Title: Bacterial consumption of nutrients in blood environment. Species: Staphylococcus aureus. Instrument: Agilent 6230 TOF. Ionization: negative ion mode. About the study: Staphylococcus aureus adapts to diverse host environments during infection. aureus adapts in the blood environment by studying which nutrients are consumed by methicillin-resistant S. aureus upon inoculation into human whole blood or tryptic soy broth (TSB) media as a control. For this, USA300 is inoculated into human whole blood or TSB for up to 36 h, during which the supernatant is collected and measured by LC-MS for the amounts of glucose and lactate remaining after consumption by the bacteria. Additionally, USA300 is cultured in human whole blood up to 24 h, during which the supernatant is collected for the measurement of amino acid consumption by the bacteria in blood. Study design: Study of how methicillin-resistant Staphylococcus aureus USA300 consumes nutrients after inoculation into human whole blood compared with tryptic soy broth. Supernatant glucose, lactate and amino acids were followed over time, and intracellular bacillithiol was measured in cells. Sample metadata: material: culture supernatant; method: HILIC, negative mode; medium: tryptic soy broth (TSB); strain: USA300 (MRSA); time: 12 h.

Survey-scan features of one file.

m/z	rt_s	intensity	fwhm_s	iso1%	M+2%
134.865	107	1.7e6	7	-	-
955.972	107	8.8e5	32	20	34
199.071	107	8.1e5	6	-	-
399.151	107	7.2e5	5	20	-
364.127	107	7.1e5	7	24	42
379.135	107	6.1e5	5	22	-
170.832	107	5.2e5	4	-	-
168.835	107	3.3e5	4	-	-
359.118	107	2.4e5	6	-	-
197.807	107	1.5e5	7	-	-
253.058	107	1.2e5	6	11	33
169.833	107	1.2e5	9	-	-
195.810	107	1.2e5	7	-	-
528.230	107	1.0e5	5	-	-
92.927	107	8.9e4	6	-	-
171.830	107	8.6e4	8	-	-
217.080	107	8.6e4	7	-	-
199.804	107	7.3e4	7	-	-
320.100	107	7.2e4	5	21	40
417.161	107	6.8e4	5	-	-
498.219	107	6.7e4	5	-	-
94.924	107	6.6e4	6	-	-
185.021	107	6.5e4	15	-	-
602.210	107	5.5e4	4	32	-
132.867	108	1.5e6	7	-	-
179.055	108	1.2e6	6	7	1
136.862	108	6.2e5	7	-	-
215.032	108	2.4e5	6	-	-
167.835	108	9.1e4	10	-	-
217.029	108	8.2e4	6	-	-
138.859	108	8.0e4	6	-	-
328.149	108	7.4e4	6	-	-
265.058	108	5.0e4	11	-	-
225.006	109	4.0e5	3	-	-
305.019	109	3.1e5	3	-	-
505.097	109	2.5e5	3	-	-
311.054	109	2.0e5	4	-	-
257.032	109	1.9e5	4	-	-
291.038	109	1.8e5	3	-	-
367.059	109	1.4e5	4	-	-
813.255	109	1.2e5	4	36	-
275.043	109	9.7e4	3	-	-
110.975	109	9.1e4	4	-	-
554.165	109	6.9e4	3	-	-
563.101	109	5.9e4	3	-	-
197.012	109	5.6e4	4	-	-
402.994	110	7.3e5	4	-	-
236.956	110	2.0e5	4	-	-
319.043	110	1.8e5	4	11	-
166.974	110	1.7e5	7	-	-
634.175	110	1.6e5	4	-	-
322.983	110	1.1e5	3	-	-
500.971	110	1.1e5	3	-	-
549.087	110	1.0e5	4	-	-
1080.356	110	5.8e4	3	-	-
535.108	110	5.6e4	3	-	-
900.287	110	5.4e4	4	-	-
297.048	111	3.5e5	5	9	-
395.026	111	2.1e5	5	-	-
341.039	111	1.3e5	5	13	-
334.935	111	8.3e4	8	-	-
484.098	111	4.9e4	5	-	-
277.032	112	5.4e5	8	8	6
144.922	112	2.9e5	11	12	4
426.125	112	2.7e5	5	20	-
872.307	112	2.4e5	8	43	13
264.951	112	1.5e5	11	5	-
524.103	112	1.3e5	6	-	-
774.330	112	1.0e5	12	44	13
375.009	112	6.3e4	7	-	-
307.006	114	2.5e5	11	7	7
327.059	115	5.2e5	9	11	-
425.036	115	4.1e5	9	-	-
112.936	115	1.8e5	13	-	-
229.082	115	8.2e4	9	12	-
196.894	115	6.7e4	13	-	-
412.105	116	6.4e4	8	-	-
453.198	117	1.4e5	9	24	5
456.101	117	5.0e4	11	25	-
551.176	118	1.5e6	10	26	5
293.021	118	2.3e5	4	6	-
700.172	118	8.5e4	15	29	8
907.404	118	6.5e4	8	46	15
1005.381	118	5.2e4	9	48	18
671.135	118	5.1e4	10	-	-
649.152	119	2.5e5	12	24	7
769.110	119	1.2e5	12	25	8
210.913	119	1.1e5	16	-	-
313.043	121	3.4e5	13	12	3
215.065	121	5.1e4	12	10	-
411.020	122	4.9e5	13	11	-
867.087	122	7.1e4	15	25	12
508.997	126	6.0e4	13	12	-
390.899	133	8.1e5	33	-	-
512.823	133	1.3e5	35	8	-
610.799	133	1.1e5	31	-	-
488.876	133	1.1e5	29	-	-
452.106	133	8.9e4	13	-	-
550.083	133	4.9e4	12	-	-
292.922	136	7.5e6	38	1	3
592.237	136	1.2e5	10	30	7
690.215	136	9.7e4	10	30	8
194.945	139	3.7e6	41	-	-
493.169	141	1.5e5	10	22	5
196.949	141	7.0e4	44	-	-
591.146	142	1.3e5	10	22	6
176.934	142	8.7e4	51	-	-
510.858	145	1.9e5	36	-	-
917.401	145	5.6e4	13	47	16
96.969	148	1.2e6	67	-	-
753.234	148	1.2e5	21	34	9
78.959	149	1.6e5	50	-	-
142.974	151	6.1e5	81	2	-
412.881	151	2.5e5	41	-	-
233.946	153	8.1e4	19	-	-
728.794	153	5.7e4	33	-	-
630.817	155	7.8e4	29	-	-
210.960	156	8.5e4	87	-	-
438.031	157	9.4e4	16	-	-
196.893	159	1.1e5	24	-	-
340.054	159	8.1e4	15	15	5
307.006	159	6.2e4	20	10	-
614.206	159	5.8e4	13	26	9
669.982	162	5.3e4	15	15	6
452.047	164	3.1e5	16	14	4
144.922	165	4.6e5	85	-	-
354.070	165	3.8e5	19	-	-
112.936	165	2.0e5	46	-	-
1065.925	165	5.1e4	70	35	12
693.249	166	1.5e5	14	33	9
425.108	167	5.8e4	13	-	-
483.112	168	1.2e5	20	20	-
355.073	169	5.2e4	18	-	-
134.864	170	1.3e5	32	-	-
135.970	171	3.6e5	118	-	-
132.867	171	1.2e5	42	-	-
292.069	171	9.9e4	14	-	-
256.092	171	8.3e4	18	14	-
238.986	171	4.8e4	97	-	-
145.923	175	5.9e4	83	-	-
667.234	176	7.1e4	16	31	12
191.018	177	5.5e5	51	-	-
61.988	177	4.1e5	136	-	-
217.047	179	7.4e4	14	11	34
569.257	179	6.3e4	18	31	-
442.016	183	1.4e5	18	14	5
344.040	184	1.2e5	22	15	-
80.974	186	3.0e6	76	-	-
82.972	186	9.8e5	78	-	-
209.029	186	5.3e4	49	9	-
699.187	187	5.1e4	23	33	10
411.103	192	5.4e4	14	20	-
363.106	194	1.6e5	20	17	42
215.032	195	1.0e5	14	-	-
982.990	197	7.6e4	127	-	-
293.065	201	2.9e5	11	13	34
320.084	201	6.3e4	11	-	-
601.211	201	6.0e4	24	-	-
237.984	204	3.9e5	115	-	-
264.074	204	6.1e4	12	-	-
486.184	204	5.3e4	21	-	-
136.890	207	2.0e5	89	-	-
349.091	207	8.9e4	27	-	-
134.893	210	5.3e5	90	-	-
393.118	210	4.9e4	30	-	-
312.059	210	4.7e4	20	-	-
250.058	211	2.4e5	13	13	32
277.079	212	6.6e4	14	14	-
379.098	219	2.9e5	37	16	-
263.055	219	1.1e5	14	15	35
261.054	219	9.4e4	22	15	-
135.893	219	6.6e4	88	-	-
348.168	219	6.1e4	47	-	-
381.100	222	9.4e4	31	-	-
523.252	230	1.2e6	23	29	-
539.138	239	6.7e4	15	24	41
215.031	242	7.0e5	14	7	34
242.050	242	8.3e4	14	-	-
293.050	244	4.7e4	14	-	-
277.070	245	4.5e5	13	11	35
304.089	245	1.2e5	13	-	-
339.096	250	3.2e5	13	17	36
425.241	250	1.3e5	21	26	-
329.092	250	7.5e4	13	19	-
265.131	251	3.4e5	48	14	35
461.217	251	3.3e5	23	26	35
364.195	251	1.4e5	50	21	-
229.153	251	9.7e4	44	14	-
448.228	251	4.8e4	16	-	-
377.085	254	4.2e5	36	16	-
389.123	254	9.1e4	34	-	-
404.106	254	5.2e4	41	20	-
480.150	255	8.9e4	19	25	39
323.103	256	1.9e5	12	-	-
410.184	256	8.8e4	41	25	-
325.104	256	6.9e4	8	-	-
552.266	256	6.6e4	50	-	-
343.146	256	5.4e4	32	-	-
525.248	257	7.7e5	47	29	37
350.183	257	1.4e5	45	20	-
489.271	257	6.8e4	38	-	-
112.039	257	5.3e4	62	-	-
372.212	259	8.0e4	56	23	-
603.265	259	5.5e4	31	36	13
435.236	260	8.1e4	48	-	-
554.236	260	5.9e4	36	-	-
553.232	263	1.7e5	36	-	-
295.105	263	1.6e5	44	14	35
293.114	263	9.3e4	42	-	-
251.115	263	6.4e4	35	15	36
325.116	264	8.0e4	8	-	-
289.138	264	5.0e4	22	-	-
487.302	265	5.7e4	10	-	-
479.260	265	4.7e4	44	30	-
453.194	266	1.2e5	37	-	-
455.193	266	5.7e4	28	-	-
442.223	266	5.4e4	14	-	-
286.142	267	6.1e4	9	-	-
391.101	269	1.9e6	14	15	36
418.119	269	2.9e5	14	15	-
401.131	269	1.7e5	14	-	-
469.116	270	3.6e5	13	17	5
615.261	272	7.0e4	13	34	14
420.128	272	5.8e4	11	-	-
499.184	272	5.7e4	21	-	-
888.270	273	5.0e4	12	43	19
356.135	275	6.3e4	42	-	-
402.123	278	9.0e4	5	-	-
302.082	278	4.7e4	6	-	-
91.003	281	4.6e6	97	3	-
336.168	281	3.3e5	37	-	-
364.167	281	1.2e5	21	-	-
338.166	281	1.2e5	37	-	-
236.022	281	6.7e4	6	-	-
681.176	281	6.6e4	12	30	-
378.195	281	6.1e4	12	-	-
632.296	283	4.9e4	8	-	-
362.100	285	3.6e5	15	18	36
440.118	285	6.4e4	14	23	-
373.122	286	1.3e5	29	-	-
239.060	289	1.5e5	4	-	-
401.113	289	8.0e4	18	-	-
203.081	289	6.6e4	4	-	-
588.109	289	6.1e4	10	24	-
491.254	289	4.9e4	5	39	-
241.055	289	4.8e4	4	-	-
326.124	290	1.5e5	21	-	-
259.129	291	3.7e6	27	14	2
171.005	291	5.6e4	11	-	-
180.065	291	5.1e4	9	-	-
322.153	292	2.0e6	11	17	35
286.176	292	6.5e5	7	-	-
425.272	292	5.6e5	7	25	4
400.168	292	2.7e5	17	24	-
461.242	292	2.6e5	19	24	39
448.229	292	2.4e5	6	28	6
376.198	292	2.4e5	21	23	-
445.222	292	1.9e5	7	25	35
164.070	292	1.6e5	6	13	-
340.222	292	1.4e5	7	19	-
201.123	292	1.3e5	14	-	-
409.244	292	1.3e5	7	-	-
485.260	292	1.3e5	8	31	-
380.193	292	1.3e5	52	20	-
349.171	292	1.3e5	19	-	-
300.189	292	1.0e5	7	21	-
200.047	292	9.7e4	6	-	-
394.168	292	9.1e4	52	-	-
328.182	292	7.8e4	5	-	-
582.270	292	7.1e4	13	33	45
263.996	292	7.1e4	6	25	-
457.263	292	6.6e4	35	28	-
414.180	292	6.5e4	48	-	-
454.209	292	6.1e4	38	-	-
210.076	292	5.9e4	6	-	-
337.170	292	5.7e4	41	-	-
354.147	292	5.7e4	9	-	-
421.216	292	5.3e4	28	-	-
488.265	292	5.1e4	19	-	-
363.184	292	4.9e4	32	-	-
378.209	293	1.9e5	5	-	-
237.094	293	1.4e5	56	15	-
268.097	293	7.5e4	7	-	-
539.264	294	1.5e5	9	32	29
309.110	294	5.4e4	15	-	-
573.355	295	5.7e4	15	-	-
216.042	296	5.4e4	6	-	-
545.282	297	1.7e5	4	-	-
429.235	297	1.5e5	7	-	-
471.280	297	1.1e5	4	-	-
318.110	297	9.1e4	4	24	-
546.303	297	8.4e4	16	-	-
406.195	297	8.1e4	5	-	-
396.166	297	5.9e4	10	32	-
408.184	297	5.5e4	10	-	-
344.183	298	2.8e5	19	20	-
343.147	298	1.4e5	6	-	-
552.275	298	7.0e4	12	-	-
410.183	298	6.1e4	11	28	-
603.264	298	5.5e4	7	-	-
525.247	299	6.0e5	6	30	37
265.130	299	5.6e5	5	-	-
229.154	299	5.3e5	5	13	-
489.265	299	2.4e5	4	30	-
134.866	299	2.0e5	9	-	-
132.867	299	1.9e5	9	-	-
136.863	299	7.2e4	9	-	-
818.323	299	5.9e4	5	-	-
328.044	300	2.3e5	8	-	-
352.164	300	1.3e5	16	19	-
588.184	300	6.9e4	6	30	-
615.231	300	6.8e4	8	-	-
574.167	300	6.6e4	7	27	-
277.089	300	6.4e4	19	-	-
669.395	300	4.7e4	14	-	-
281.090	301	3.5e5	8	11	33
633.325	301	3.3e5	18	38	10
223.084	301	1.8e5	8	10	32
263.114	301	1.7e5	12	17	-
362.182	301	1.5e5	9	-	-
372.212	301	1.2e5	8	21	-
326.206	301	1.0e5	9	20	-
380.182	301	9.0e4	7	-	-
359.106	301	7.3e4	22	-	-
532.295	301	6.0e4	18	33	-
354.153	301	5.7e4	9	-	-
519.162	301	5.4e4	10	-	-
251.028	301	4.7e4	7	-	-
245.113	302	1.2e6	20	12	2
328.115	302	3.9e5	14	16	33
358.196	302	2.8e5	19	21	-
187.107	302	1.4e5	9	13	-
420.129	302	1.3e5	6	-	-
749.354	302	9.2e4	6	-	-
406.135	302	8.2e4	12	-	-
299.047	302	5.8e4	6	-	-
379.173	302	5.1e4	10	-	-
384.150	302	4.8e4	14	-	-
301.098	302	4.7e4	7	-	-
366.178	303	4.1e5	10	19	33
473.208	303	3.5e5	18	25	-
553.231	303	2.2e5	6	35	-
388.172	303	2.1e5	10	24	16
374.156	303	2.0e5	11	18	-
263.070	303	1.7e5	6	14	-
292.140	303	1.7e5	14	-	-
293.118	303	9.9e4	7	27	-
279.100	303	7.9e4	10	-	-
132.029	304	8.3e5	10	5	-
146.045	304	6.3e5	7	6	10
330.184	304	2.1e5	9	-	-
253.095	304	8.6e4	7	-	-
576.238	304	8.3e4	4	-	-
887.468	304	6.4e4	8	53	22
576.312	304	6.0e4	8	-	-
393.191	304	5.8e4	18	-	-
433.227	304	5.7e4	6	21	-
523.217	304	5.6e4	7	-	-
412.115	304	5.2e4	5	-	-
590.326	304	4.7e4	19	36	-
231.097	305	2.1e5	7	-	-
231.128	305	1.7e5	8	-	-
517.215	305	1.6e5	5	-	-
459.230	305	1.5e5	9	28	-
316.156	305	1.3e5	6	18	-
419.209	305	1.1e5	6	-	-
545.282	305	8.3e4	8	-	-
421.193	305	8.1e4	6	-	-
463.233	305	6.9e4	5	-	-
391.206	305	5.8e4	12	-	-
170.022	305	5.6e4	4	-	-
518.226	305	4.7e4	4	-	-
602.283	306	1.6e5	7	35	-
346.159	306	1.3e5	5	-	-
275.088	306	1.3e5	5	13	-
756.396	306	9.9e4	5	47	17
261.072	306	9.5e4	4	11	-
475.208	306	8.4e4	4	-	-
342.165	306	5.3e4	4	-	-
643.328	306	4.9e4	7	-	-
247.094	307	1.2e5	4	-	-
383.229	309	5.4e5	6	21	-
217.117	309	3.1e5	8	10	-
556.313	309	5.8e4	9	-	-
560.275	310	4.5e5	8	29	-
134.046	310	3.1e5	4	-	-
180.051	310	2.2e5	4	-	-
173.092	310	1.8e5	4	-	-
528.282	310	1.4e5	4	36	-
318.165	310	1.2e5	7	16	-
248.039	310	9.2e4	8	-	-
213.123	310	5.8e4	3	-	-
244.129	310	5.0e4	6	-	-
288.154	310	4.8e4	8	-	-
724.871	314	9.8e4	63	15	-
792.859	314	8.8e4	54	14	-
860.846	314	6.3e4	48	16	-
928.833	314	5.2e4	46	-	-
248.959	317	1.1e6	8	5	2
180.972	317	8.1e5	9	4	2
